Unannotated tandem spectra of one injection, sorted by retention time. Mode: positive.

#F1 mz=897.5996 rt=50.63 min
33-100%	637.669
8-33%	283.086, 615.612, 638.594, 703.685, 712.766, 799.604, 879.426
0-8%	245.145, 339.335, 454.324, 559.431, 587.270, 593.644, 595.773, 630.024, 631.856, 652.769, 654.690, 702.750, 713.906, 715.528, 730.299, 736.691, 751.609, 766.112, 767.857, 808.560, 811.597, 815.676, 837.537, 839.842, 841.595, 852.482, 868.363, 880.227

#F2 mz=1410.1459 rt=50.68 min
33-100%	184.073
8-33%	125.000, 185.077, 186.078
0-8%	98.984, 187.081

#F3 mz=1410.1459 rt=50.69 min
33-100%	703.683, 704.734, 705.735, 706.719, 887.805, 888.818, 889.773, 890.788
8-33%	707.774, 886.862
0-8%	367.241, 685.712, 686.846, 687.749, 717.849, 718.787, 719.796, 720.841, 721.813, 810.803, 1351.490, 1392.467

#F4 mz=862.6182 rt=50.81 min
33-100%	520.588, 677.606, 844.728
8-33%	538.583, 651.614
0-8%	502.680, 682.744, 700.806, 803.770, 804.769, 845.750

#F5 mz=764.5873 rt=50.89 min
33-100%	579.619, 706.654
8-33%	184.055, 578.666, 623.615, 666.576
0-8%	577.627, 706.034, 707.555

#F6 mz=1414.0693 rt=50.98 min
33-100%	706.770, 707.646
8-33%	708.606, 720.699, 721.680
0-8%	722.680, 791.763, 792.763, 889.725, 890.737, 891.714, 1354.166, 1355.131

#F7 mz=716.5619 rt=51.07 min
33-100%	183.984, 698.616
8-33%	536.548, 575.542
0-8%	184.973, 186.156, 375.332, 554.593, 574.775, 656.791, 657.679, 658.637, 681.628, 699.638

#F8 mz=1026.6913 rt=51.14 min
33-100%	540.604
8-33%	522.672, 702.673, 864.656
0-8%	302.376, 324.238, 430.412, 593.558, 608.109, 611.534, 650.841, 706.682, 728.756, 770.752, 798.732, 823.443, 826.919, 828.664, 858.036, 863.176, 941.186, 944.513, 966.876, 988.151, 1008.948, 1009.810

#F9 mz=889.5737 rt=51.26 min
33-100%	184.073
8-33%	289.253, 341.305, 345.278, 629.550
0-8%	95.086, 109.029, 111.114, 162.077, 170.081, 193.083, 271.240, 317.063, 325.864, 335.075, 373.085, 404.304, 422.737, 429.337, 465.107, 533.135, 563.551, 667.524, 706.527, 769.144, 796.376

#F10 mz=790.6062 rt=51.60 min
33-100%	605.611, 649.612, 732.636
8-33%	183.991, 603.653, 604.644, 692.542
0-8%	184.911, 591.674, 648.945, 691.583, 731.676, 772.656

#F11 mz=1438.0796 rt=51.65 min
33-100%	706.622, 732.637
8-33%	720.672, 746.659
0-8%	707.612, 733.616, 791.744, 817.781, 889.701, 915.673, 916.736, 1379.086

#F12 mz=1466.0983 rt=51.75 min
33-100%	732.766, 733.705, 734.663
8-33%	746.707, 747.722, 748.693
0-8%	735.302, 818.766, 915.835, 916.787, 917.742, 1407.250

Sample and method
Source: Homo sapiens
Mass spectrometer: LTQ Orbitrap Velos
Treatment: MERS-CoV delta35 mutant infection
Material: Calu-3 2B4 cells
Method: lipidomics, positive mode
Time: 7 hours
Study: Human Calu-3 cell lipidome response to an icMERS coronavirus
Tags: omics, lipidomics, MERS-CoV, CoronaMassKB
